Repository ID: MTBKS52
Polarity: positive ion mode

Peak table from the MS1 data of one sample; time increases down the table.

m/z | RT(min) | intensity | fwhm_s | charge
589.505 | 17.31 | 5.2e1 | 5 | -
696.615 | 17.31 | 5.0e1 | 4 | -
655.571 | 17.31 | 3.8e1 | 3 | -
587.489 | 17.32 | 4.3e1 | 7 | -
362.913 | 17.32 | 3.7e1 | 2 | -
700.480 | 17.32 | 2.6e1 | 5 | -
492.415 | 17.32 | 2.1e1 | 3 | -
103.962 | 17.32 | 2.1e1 | 3 | -
784.668 | 17.32 | 1.8e1 | 6 | -
470.437 | 17.32 | 1.6e1 | 3 | -
798.661 | 17.32 | 1.5e1 | 4 | -
628.533 | 17.33 | 5.7e1 | 7 | -
524.490 | 17.33 | 5.3e1 | 4 | -
686.480 | 17.33 | 5.1e1 | 3 | 1
413.248 | 17.33 | 4.7e1 | 6 | -
623.402 | 17.33 | 4.4e1 | 3 | -
575.505 | 17.33 | 3.8e1 | 6 | -
442.270 | 17.33 | 3.4e1 | 4 | -
634.815 | 17.33 | 2.3e1 | 4 | -
530.798 | 17.33 | 2.1e1 | 4 | -
510.472 | 17.34 | 4.4e1 | 4 | -
657.560 | 17.34 | 4.3e1 | 6 | -
683.561 | 17.34 | 2.8e1 | 5 | -
537.874 | 17.34 | 2.1e1 | 4 | -
481.418 | 17.34 | 1.6e1 | 10 | -
577.513 | 17.34 | 5.5e1 | 7 | -
526.503 | 17.34 | 5.2e1 | 19 | -
738.641 | 17.34 | 3.7e1 | 4 | -
523.469 | 17.34 | 3.2e1 | 8 | -
642.553 | 17.35 | 4.7e1 | 3 | -
707.622 | 17.35 | 4.5e1 | 4 | -
654.545 | 17.35 | 4.4e1 | 4 | -
599.481 | 17.35 | 3.6e1 | 6 | -
740.645 | 17.35 | 3.5e1 | 5 | -
764.644 | 17.35 | 2.2e1 | 4 | -
492.426 | 17.35 | 2.0e1 | 2 | -
490.415 | 17.35 | 1.6e1 | 5 | -
603.522 | 17.36 | 5.2e1 | 5 | -
522.473 | 17.36 | 5.1e1 | 12 | -
710.619 | 17.36 | 5.0e1 | 5 | -
443.310 | 17.36 | 3.3e1 | 6 | -
146.986 | 17.36 | 2.8e1 | 4 | -
534.457 | 17.37 | 5.2e1 | 5 | -
567.521 | 17.37 | 5.1e1 | 5 | -
535.460 | 17.37 | 3.7e1 | 13 | -
528.511 | 17.37 | 2.5e1 | 5 | -
686.593 | 17.38 | 5.8e1 | 4 | -
665.616 | 17.38 | 5.2e1 | 8 | -
724.652 | 17.38 | 4.6e1 | 5 | -
525.478 | 17.38 | 2.6e1 | 7 | -
493.421 | 17.38 | 1.8e1 | 4 | -
462.824 | 17.38 | 1.3e1 | 5 | -
1021.548 | 17.39 | 4.8e1 | 7 | -
684.574 | 17.39 | 4.2e1 | 3 | -
655.554 | 17.39 | 4.0e1 | 6 | -
736.649 | 17.39 | 3.9e1 | 4 | -
338.326 | 17.39 | 3.7e1 | 5 | -
498.866 | 17.39 | 3.7e1 | 5 | -
508.452 | 17.39 | 3.7e1 | 5 | -
487.335 | 17.39 | 2.9e1 | 6 | -
442.283 | 17.39 | 2.8e1 | 11 | -
700.612 | 17.39 | 5.9e1 | 10 | -
510.464 | 17.39 | 5.3e1 | 4 | -
643.548 | 17.39 | 5.0e1 | 6 | -
589.499 | 17.39 | 4.9e1 | 4 | -
585.478 | 17.39 | 3.8e1 | 7 | -
498.478 | 17.39 | 3.2e1 | 9 | -
761.650 | 17.39 | 2.8e1 | 5 | -
542.521 | 17.39 | 2.8e1 | 6 | -
702.825 | 17.39 | 2.1e1 | 7 | -
420.297 | 17.39 | 1.6e1 | 3 | -
581.537 | 17.40 | 5.9e1 | 6 | -
629.527 | 17.40 | 4.9e1 | 10 | -
586.481 | 17.40 | 4.3e1 | 6 | -
699.612 | 17.40 | 4.2e1 | 9 | -
569.416 | 17.40 | 2.2e1 | 4 | -
464.378 | 17.40 | 1.7e1 | 4 | -
440.927 | 17.40 | 1.5e1 | 8 | -
574.495 | 17.41 | 5.5e1 | 5 | -
748.666 | 17.41 | 4.2e1 | 7 | -
627.509 | 17.41 | 3.6e1 | 4 | -
506.433 | 17.41 | 2.8e1 | 4 | -
471.319 | 17.41 | 1.7e1 | 4 | -
551.493 | 17.42 | 4.5e1 | 10 | -
760.677 | 17.42 | 3.8e1 | 3 | -
496.446 | 17.42 | 3.5e1 | 4 | -
721.641 | 17.42 | 3.5e1 | 7 | -
512.489 | 17.42 | 3.2e1 | 3 | -
500.492 | 17.42 | 2.1e1 | 4 | -
508.892 | 17.42 | 1.7e1 | 4 | -
666.775 | 17.42 | 1.6e1 | 3 | -
147.936 | 17.42 | 1.3e1 | 3 | -
547.452 | 17.43 | 3.4e1 | 5 | -
566.842 | 17.43 | 2.7e1 | 7 | -
726.632 | 17.43 | 2.6e1 | 3 | -
511.478 | 17.43 | 2.2e1 | 3 | -
792.512 | 17.43 | 1.9e1 | 3 | -
534.473 | 17.44 | 5.1e1 | 9 | -
575.502 | 17.44 | 3.9e1 | 6 | -
691.652 | 17.44 | 3.5e1 | 3 | -
304.962 | 17.44 | 3.5e1 | 7 | -
762.689 | 17.44 | 3.2e1 | 4 | -
740.651 | 17.44 | 3.0e1 | 13 | -
413.251 | 17.45 | 4.1e1 | 8 | -
545.445 | 17.45 | 3.1e1 | 8 | -
639.617 | 17.45 | 2.7e1 | 4 | -
468.428 | 17.45 | 1.7e1 | 3 | -
441.273 | 17.45 | 5.6e1 | 3 | -
577.491 | 17.45 | 5.5e1 | 4 | -
671.564 | 17.45 | 4.8e1 | 10 | -
684.610 | 17.45 | 4.7e1 | 4 | -
723.661 | 17.45 | 3.7e1 | 6 | -
509.449 | 17.45 | 2.8e1 | 8 | -
186.146 | 17.45 | 2.0e1 | 6 | -
657.553 | 17.46 | 4.5e1 | 4 | -
611.593 | 17.46 | 4.3e1 | 10 | -
701.617 | 17.46 | 4.1e1 | 12 | -
512.481 | 17.46 | 3.7e1 | 5 | -
525.487 | 17.46 | 2.9e1 | 7 | -
886.535 | 17.46 | 2.2e1 | 5 | -
486.475 | 17.46 | 2.0e1 | 5 | -
656.568 | 17.47 | 5.9e1 | 10 | -
565.515 | 17.47 | 5.1e1 | 4 | -
654.542 | 17.47 | 4.6e1 | 5 | -
561.476 | 17.47 | 4.6e1 | 7 | -
601.494 | 17.47 | 4.4e1 | 4 | -
1022.559 | 17.47 | 3.9e1 | 8 | -
728.650 | 17.47 | 3.6e1 | 5 | -
571.447 | 17.47 | 3.4e1 | 5 | -
555.532 | 17.47 | 3.4e1 | 5 | -
667.646 | 17.47 | 3.4e1 | 5 | -
566.855 | 17.47 | 2.7e1 | 11 | -
870.707 | 17.47 | 1.7e1 | 5 | -
490.395 | 17.47 | 1.6e1 | 5 | -
503.404 | 17.47 | 1.5e1 | 5 | -
714.634 | 17.48 | 4.6e1 | 6 | -
556.540 | 17.48 | 3.9e1 | 5 | -
519.434 | 17.48 | 2.4e1 | 4 | -
498.875 | 17.48 | 2.1e1 | 4 | -
526.496 | 17.49 | 5.0e1 | 5 | -
530.425 | 17.49 | 2.7e1 | 4 | -
533.442 | 17.49 | 2.5e1 | 5 | -
812.733 | 17.49 | 1.9e1 | 7 | -
642.542 | 17.50 | 5.4e1 | 9 | -
641.544 | 17.50 | 5.3e1 | 4 | -
661.594 | 17.50 | 5.3e1 | 2 | -
670.576 | 17.50 | 5.0e1 | 9 | -
682.585 | 17.50 | 4.8e1 | 7 | -
469.896 | 17.50 | 4.6e1 | 17 | -
498.468 | 17.50 | 3.8e1 | 6 | -
506.440 | 17.50 | 3.4e1 | 6 | -
532.455 | 17.50 | 3.3e1 | 5 | -
730.625 | 17.50 | 5.6e1 | 5 | -
696.614 | 17.50 | 5.3e1 | 3 | -
776.711 | 17.50 | 2.0e1 | 3 | -
600.501 | 17.51 | 4.7e1 | 8 | -
788.679 | 17.51 | 3.2e1 | 2 | -
745.661 | 17.51 | 2.3e1 | 5 | -
701.478 | 17.51 | 1.6e1 | 4 | -
722.634 | 17.52 | 5.8e1 | 4 | -
708.620 | 17.52 | 5.2e1 | 5 | -
615.521 | 17.52 | 4.6e1 | 9 | -
655.535 | 17.52 | 4.2e1 | 4 | -
599.488 | 17.52 | 4.1e1 | 5 | -
535.458 | 17.52 | 3.6e1 | 7 | -
505.426 | 17.52 | 2.4e1 | 4 | -
769.661 | 17.52 | 2.4e1 | 7 | -
511.476 | 17.52 | 1.9e1 | 4 | -
1222.680 | 17.52 | 1.8e1 | 4 | -
702.624 | 17.53 | 5.8e1 | 8 | -
677.604 | 17.53 | 5.3e1 | 6 | -
563.493 | 17.53 | 5.0e1 | 8 | -
738.659 | 17.53 | 4.2e1 | 5 | -
570.556 | 17.53 | 3.9e1 | 16 | -
537.474 | 17.53 | 3.8e1 | 5 | -
729.651 | 17.53 | 2.6e1 | 6 | -
766.690 | 17.53 | 1.9e1 | 5 | -
427.273 | 17.53 | 1.9e1 | 4 | -
886.587 | 17.53 | 1.6e1 | 4 | -
577.504 | 17.54 | 5.4e1 | 6 | -
643.550 | 17.54 | 5.2e1 | 5 | -
560.478 | 17.54 | 5.2e1 | 9 | -
669.559 | 17.54 | 4.7e1 | 6 | -
546.467 | 17.54 | 4.0e1 | 4 | -
338.329 | 17.54 | 3.1e1 | 6 | -
758.693 | 17.54 | 2.9e1 | 5 | -
480.425 | 17.54 | 2.9e1 | 4 | -
634.839 | 17.54 | 2.7e1 | 6 | -
497.456 | 17.54 | 2.2e1 | 10 | -
516.418 | 17.54 | 2.1e1 | 3 | -
754.669 | 17.54 | 2.1e1 | 3 | -
544.446 | 17.54 | 2.0e1 | 3 | -
870.700 | 17.54 | 1.9e1 | 3 | -
612.599 | 17.55 | 4.9e1 | 3 | -
683.585 | 17.55 | 4.7e1 | 6 | -
709.602 | 17.55 | 4.3e1 | 5 | -
215.124 | 17.55 | 3.7e1 | 4 | -
569.545 | 17.55 | 3.5e1 | 10 | -
197.971 | 17.55 | 2.2e1 | 6 | -
902.668 | 17.55 | 2.1e1 | 4 | -
689.621 | 17.56 | 5.9e1 | 7 | -
744.651 | 17.56 | 4.7e1 | 3 | -
728.636 | 17.56 | 4.2e1 | 3 | -
506.429 | 17.56 | 2.8e1 | 5 | -
749.662 | 17.56 | 2.6e1 | 5 | -
229.133 | 17.56 | 2.3e1 | 5 | -
631.550 | 17.56 | 5.7e1 | 11 | -
659.575 | 17.56 | 5.7e1 | 7 | -
1021.560 | 17.56 | 5.5e1 | 9 | -
629.520 | 17.56 | 5.2e1 | 8 | -
724.644 | 17.56 | 4.7e1 | 7 | -
510.469 | 17.56 | 4.3e1 | 9 | -
597.571 | 17.56 | 4.2e1 | 4 | -
102.096 | 17.56 | 2.6e1 | 13 | -
326.868 | 17.56 | 2.1e1 | 3 | -
573.473 | 17.57 | 4.3e1 | 7 | -
746.658 | 17.57 | 3.7e1 | 4 | -
598.584 | 17.57 | 3.6e1 | 5 | -
561.466 | 17.57 | 3.4e1 | 5 | -
613.491 | 17.57 | 3.3e1 | 5 | -
542.519 | 17.57 | 2.7e1 | 4 | -
784.648 | 17.57 | 2.5e1 | 5 | -
511.464 | 17.57 | 2.1e1 | 4 | -
593.546 | 17.58 | 5.5e1 | 4 | -
574.490 | 17.58 | 4.2e1 | 5 | -
520.453 | 17.58 | 3.3e1 | 6 | -
304.960 | 17.58 | 3.1e1 | 4 | -
528.516 | 17.58 | 2.9e1 | 3 | -
124.089 | 17.58 | 1.8e1 | 5 | -
534.464 | 17.59 | 3.8e1 | 3 | -
572.477 | 17.59 | 3.7e1 | 3 | -
100.116 | 17.59 | 2.6e1 | 4 | -
563.483 | 17.60 | 4.8e1 | 6 | -
762.656 | 17.60 | 3.7e1 | 4 | -
326.863 | 17.60 | 3.6e1 | 6 | -
102.134 | 17.61 | 5.0e1 | 13 | -
539.506 | 17.61 | 3.6e1 | 5 | -
338.332 | 17.61 | 2.4e1 | 3 | -
197.974 | 17.61 | 2.2e1 | 5 | -
569.424 | 17.61 | 2.0e1 | 4 | -
800.630 | 17.61 | 1.6e1 | 4 | -
105.960 | 17.61 | 4.8e1 | 4 | -
719.656 | 17.61 | 3.2e1 | 4 | -
586.493 | 17.61 | 3.1e1 | 3 | -
525.482 | 17.61 | 2.4e1 | 3 | -
1113.651 | 17.61 | 1.5e1 | 3 | -
266.961 | 17.61 | 1.2e1 | 4 | -
401.920 | 17.62 | 5.4e1 | 5 | -
526.498 | 17.62 | 4.1e1 | 6 | -
639.613 | 17.62 | 2.8e1 | 5 | -
530.815 | 17.62 | 2.7e1 | 5 | -
803.712 | 17.62 | 2.1e1 | 4 | -
530.804 | 17.63 | 3.5e1 | 12 | -
1221.641 | 17.63 | 3.0e1 | 11 | -
557.446 | 17.63 | 2.7e1 | 5 | -
598.787 | 17.63 | 2.0e1 | 3 | -
761.677 | 17.63 | 1.8e1 | 5 | -
514.508 | 17.63 | 1.7e1 | 5 | -
621.576 | 17.64 | 4.7e1 | 3 | -
671.572 | 17.64 | 4.2e1 | 8 | -
273.159 | 17.64 | 3.9e1 | 7 | -
758.666 | 17.64 | 3.7e1 | 11 | -
585.465 | 17.64 | 3.1e1 | 8 | -
938.691 | 17.65 | 5.5e1 | 11 | -
538.490 | 17.65 | 4.8e1 | 4 | -
441.275 | 17.65 | 4.3e1 | 7 | -
666.772 | 17.65 | 3.9e1 | 10 | -
730.627 | 17.65 | 3.8e1 | 3 | -
722.657 | 17.66 | 5.8e1 | 5 | -
537.878 | 17.66 | 5.2e1 | 8 | -
684.582 | 17.66 | 4.8e1 | 3 | -
752.673 | 17.66 | 3.6e1 | 8 | -
546.449 | 17.66 | 3.4e1 | 10 | -
1142.640 | 17.66 | 3.3e1 | 3 | -
541.519 | 17.66 | 2.6e1 | 9 | -
751.679 | 17.66 | 2.5e1 | 8 | -
1450.587 | 17.66 | 2.3e1 | 8 | -
611.442 | 17.66 | 1.6e1 | 3 | -
954.688 | 17.66 | 1.6e1 | 3 | -
945.759 | 17.67 | 4.9e1 | 8 | -
711.621 | 17.67 | 3.2e1 | 3 | -
1217.691 | 17.67 | 3.0e1 | 5 | -
703.815 | 17.67 | 2.6e1 | 5 | -
1222.634 | 17.67 | 2.3e1 | 11 | -
1043.711 | 17.67 | 2.0e1 | 4 | -
649.588 | 17.67 | 5.8e1 | 7 | -
431.903 | 17.67 | 2.9e1 | 4 | -
663.582 | 17.68 | 5.5e1 | 5 | -
597.554 | 17.68 | 5.4e1 | 7 | -
595.549 | 17.68 | 5.3e1 | 8 | -
1246.661 | 17.68 | 5.1e1 | 8 | -
1178.667 | 17.68 | 5.1e1 | 6 | -
528.514 | 17.68 | 2.2e1 | 4 | -
1006.674 | 17.69 | 5.7e1 | 9 | -
640.550 | 17.69 | 5.2e1 | 7 | -
1074.649 | 17.69 | 4.9e1 | 9 | -
750.659 | 17.69 | 4.1e1 | 5 | -
1382.632 | 17.69 | 3.6e1 | 6 | -
537.496 | 17.69 | 3.0e1 | 3 | -
531.424 | 17.69 | 2.4e1 | 4 | -
764.674 | 17.70 | 2.7e1 | 6 | -
1075.684 | 17.70 | 2.2e1 | 6 | -
702.607 | 17.71 | 5.8e1 | 5 | -
605.856 | 17.71 | 5.5e1 | 10 | -
1314.655 | 17.71 | 4.2e1 | 6 | -
754.641 | 17.71 | 3.0e1 | 5 | -
984.746 | 17.71 | 1.7e1 | 5 | -
480.426 | 17.71 | 1.7e1 | 5 | -
650.808 | 17.71 | 1.6e1 | 3 | -
665.603 | 17.72 | 5.4e1 | 9 | -
614.515 | 17.72 | 4.9e1 | 7 | -
700.615 | 17.72 | 4.7e1 | 10 | -
1278.590 | 17.72 | 3.4e1 | 6 | -
713.608 | 17.72 | 2.5e1 | 5 | -
1482.536 | 17.72 | 2.1e1 | 5 | -
744.648 | 17.72 | 5.5e1 | 3 | -
548.472 | 17.72 | 5.2e1 | 6 | -
657.555 | 17.72 | 5.2e1 | 11 | -
685.577 | 17.72 | 4.5e1 | 4 | -
574.495 | 17.72 | 4.5e1 | 6 | -
635.845 | 17.72 | 2.8e1 | 7 | -
1249.621 | 17.72 | 2.6e1 | 7 | -
756.669 | 17.72 | 2.5e1 | 6 | -
1045.680 | 17.72 | 2.4e1 | 4 | -
864.708 | 17.72 | 1.9e1 | 7 | -
804.724 | 17.72 | 1.8e1 | 4 | -
722.386 | 17.72 | 1.5e1 | 4 | -
730.637 | 17.73 | 5.6e1 | 5 | -
877.763 | 17.73 | 5.5e1 | 4 | -
659.568 | 17.73 | 5.2e1 | 7 | -
615.514 | 17.73 | 5.0e1 | 6 | -
655.535 | 17.73 | 4.1e1 | 4 | -
653.621 | 17.73 | 4.0e1 | 6 | -
560.477 | 17.73 | 3.5e1 | 4 | -
583.554 | 17.73 | 3.4e1 | 6 | -
1210.615 | 17.73 | 3.3e1 | 5 | -
687.609 | 17.73 | 3.0e1 | 3 | -
525.478 | 17.73 | 2.9e1 | 6 | -
773.620 | 17.73 | 2.6e1 | 4 | -
514.505 | 17.73 | 2.0e1 | 3 | -
338.324 | 17.73 | 1.7e1 | 3 | -
401.914 | 17.74 | 4.6e1 | 8 | -
535.458 | 17.74 | 3.7e1 | 7 | -
1021.561 | 17.74 | 3.5e1 | 5 | -
822.454 | 17.74 | 3.4e1 | 4 | -
653.520 | 17.74 | 3.0e1 | 5 | -
724.630 | 17.75 | 5.1e1 | 6 | -
537.891 | 17.75 | 4.9e1 | 4 | -
589.501 | 17.75 | 4.9e1 | 15 | -
687.600 | 17.75 | 4.2e1 | 5 | -
512.485 | 17.75 | 3.0e1 | 4 | -
446.861 | 17.75 | 2.2e1 | 7 | -
553.512 | 17.76 | 4.7e1 | 8 | -
573.459 | 17.76 | 4.4e1 | 5 | -
689.619 | 17.76 | 4.4e1 | 3 | -
586.494 | 17.76 | 3.8e1 | 7 | -
1278.572 | 17.76 | 2.3e1 | 3 | -
603.524 | 17.77 | 4.8e1 | 7 | -
945.771 | 17.77 | 4.0e1 | 3 | -
441.278 | 17.77 | 3.9e1 | 4 | -
413.253 | 17.77 | 3.7e1 | 5 | -
273.161 | 17.77 | 3.6e1 | 4 | -
667.648 | 17.77 | 3.1e1 | 5 | -
496.447 | 17.77 | 2.8e1 | 4 | -
773.754 | 17.77 | 2.4e1 | 3 | -
534.460 | 17.77 | 4.5e1 | 3 | -
768.657 | 17.77 | 2.4e1 | 4 | -
673.586 | 17.78 | 5.6e1 | 5 | -
628.527 | 17.78 | 5.1e1 | 7 | -
641.527 | 17.78 | 4.7e1 | 7 | -
643.544 | 17.78 | 4.6e1 | 3 | -
575.483 | 17.78 | 4.3e1 | 5 | -
556.542 | 17.78 | 3.4e1 | 5 | -
573.471 | 17.78 | 3.0e1 | 5 | -
621.554 | 17.79 | 5.9e1 | 4 | -
686.604 | 17.79 | 5.5e1 | 5 | -
601.496 | 17.79 | 5.1e1 | 3 | -
629.529 | 17.79 | 4.6e1 | 9 | -
301.870 | 17.83 | 5.2e1 | 3 | -
592.600 | 17.83 | 2.5e1 | 7 | -
259.879 | 17.84 | 5.2e1 | 8 | -
224.984 | 17.84 | 2.4e1 | 4 | -
147.966 | 17.85 | 2.9e1 | 4 | -
735.458 | 17.86 | 1.4e1 | 3 | -
425.737 | 17.87 | 5.5e1 | 4 | -
215.880 | 17.87 | 2.1e1 | 4 | -
163.989 | 17.87 | 2.0e1 | 4 | -
109.022 | 17.87 | 1.5e1 | 4 | -
563.623 | 17.88 | 1.6e1 | 3 | -
353.815 | 17.88 | 5.4e1 | 5 | -
217.860 | 17.88 | 2.9e1 | 5 | -
212.882 | 17.88 | 2.4e1 | 4 | -
372.790 | 17.88 | 2.0e1 | 5 | -
348.779 | 17.88 | 1.6e1 | 4 | -
174.955 | 17.89 | 3.8e1 | 2 | -
133.933 | 17.89 | 2.7e1 | 2 | -
130.011 | 17.90 | 3.2e1 | 8 | -
434.676 | 17.90 | 2.1e1 | 4 | -
534.615 | 17.90 | 1.8e1 | 3 | -
488.697 | 17.90 | 1.4e1 | 4 | -
